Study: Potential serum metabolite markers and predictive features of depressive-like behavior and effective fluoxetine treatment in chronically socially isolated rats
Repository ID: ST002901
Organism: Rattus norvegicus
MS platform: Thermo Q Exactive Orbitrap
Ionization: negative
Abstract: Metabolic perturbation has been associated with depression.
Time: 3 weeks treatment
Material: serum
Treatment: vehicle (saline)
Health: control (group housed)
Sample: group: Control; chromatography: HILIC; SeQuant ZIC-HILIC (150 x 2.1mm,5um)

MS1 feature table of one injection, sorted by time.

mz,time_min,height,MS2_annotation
269.0877,8.51,1.5e6,
818.5560,8.51,1.1e6,
778.5610,8.51,1.1e6,
215.0334,8.62,4.2e6,
155.0110,8.62,3.7e6,
130.0885,8.62,3.6e6,
105.0205,8.62,2.4e6,
61.9882,8.62,2.2e6,
111.0213,8.62,2.1e6,
90.0284,8.62,2.0e6,
87.0094,8.62,1.9e6,
145.0153,8.62,1.7e6,
149.0465,8.62,1.2e6,
175.0255,8.62,1.2e6,
242.0520,8.62,9.8e5,
71.0139,8.62,9.4e5,
296.0806,8.62,6.9e5,C10H18NO7S-
113.0258,8.62,6.8e5,
157.0377,8.67,8.4e7,
114.0322,8.67,8.4e6,
97.0053,8.67,2.3e6,
133.0155,8.67,1.2e6,
158.0347,8.67,1.1e6,
112.0530,8.67,7.5e5,
147.0310,8.73,8.8e5,C5H7O5-
89.0250,8.78,6.1e7,
272.0889,8.78,2.5e7,C10H14N3O6-
226.0839,8.78,1.1e7,
135.0312,8.78,2.9e6,
112.9870,8.78,7.0e5,
103.0411,8.78,6.3e5,
276.0175,8.84,8.0e5,
857.6756,8.84,6.9e5,C48H94N2O8P-
167.0220,8.95,1.1e8,
747.5663,8.95,7.8e6,
256.0940,8.95,4.2e6,
201.1251,8.95,3.2e6,
87.0093,8.95,1.7e6,
139.0525,8.95,1.4e6,
745.5505,8.95,9.9e5,C39H77N2O6P [M+HCOO]-
203.0833,9.00,2.7e7,
516.2672,9.00,2.6e6,
116.0519,9.00,1.8e6,
91.0043,9.00,1.2e6,
383.1460,9.00,1.1e6,
253.1196,9.00,7.8e5,
249.0881,9.00,7.2e5,
612.3311,9.06,2.3e6,
614.3469,9.06,2.2e6,
594.3777,9.06,8.6e5,
616.3633,9.06,7.4e5,
588.3315,9.11,3.7e7,LPC 20:4; C28H50NO7P [M+HCOO]-
568.3628,9.11,2.9e7,LPC 18:0; C26H54NO7P [M+HCOO]-
566.3470,9.11,1.2e7,
508.3405,9.11,1.2e6,C25H51NO7P-
592.3623,9.11,9.7e5,LPC 20:2; C28H54NO7P [M+HCOO]-
582.3780,9.11,8.4e5,LPC 19:0; C27H56NO7P [M+HCOO]-
564.3313,9.17,2.6e7,LPC 18:2; C26H50NO7P [M+HCOO]-
554.3463,9.17,2.7e6,
60.0385,9.17,1.9e6,
540.3313,9.23,7.3e7,LPC 16:0; C24H50NO7P [M+HCOO]-
224.0239,9.23,4.2e6,
148.0449,9.23,2.7e6,
181.0726,9.23,1.7e6,
504.3092,9.23,1.2e6,C25H47NO7P-
584.3570,9.23,9.3e5,
124.0086,9.23,8.1e5,
530.3021,9.28,2.8e7,
480.3096,9.28,5.1e6,
554.3018,9.28,4.8e6,
538.3148,9.28,3.1e6,
526.3149,9.28,2.8e6,
556.3178,9.28,7.9e5,
135.0312,9.34,4.0e6,
502.2705,9.34,2.9e6,C22H46NO7P [M+Cl]-
516.2860,9.34,2.1e6,
528.2860,9.34,1.8e6,
512.2990,9.34,1.6e6,LPC 14:0; C22H46NO7P [M+HCOO]-
170.9978,9.34,1.4e6,
558.3333,9.34,1.2e6,
175.0256,9.34,1.1e6,
710.3664,9.34,6.1e5,
269.1255,9.39,1.7e6,
132.8691,9.39,7.3e5,
160.8431,9.44,2.1e7,
162.8402,9.44,2.0e7,
255.8222,9.44,2.0e6,
516.3222,9.44,1.9e6,
195.9769,9.44,8.1e5,
140.9771,9.44,7.7e5,
70.9461,9.44,6.8e5,
197.8086,9.50,1.8e7,
195.8116,9.50,1.4e7,
217.0482,9.50,4.2e6,
201.8028,9.50,1.9e6,
91.0043,9.50,1.4e6,
193.8163,9.50,7.7e5,
193.9795,9.50,6.9e5,
215.0335,9.61,5.4e8,
89.0250,9.61,5.6e7,
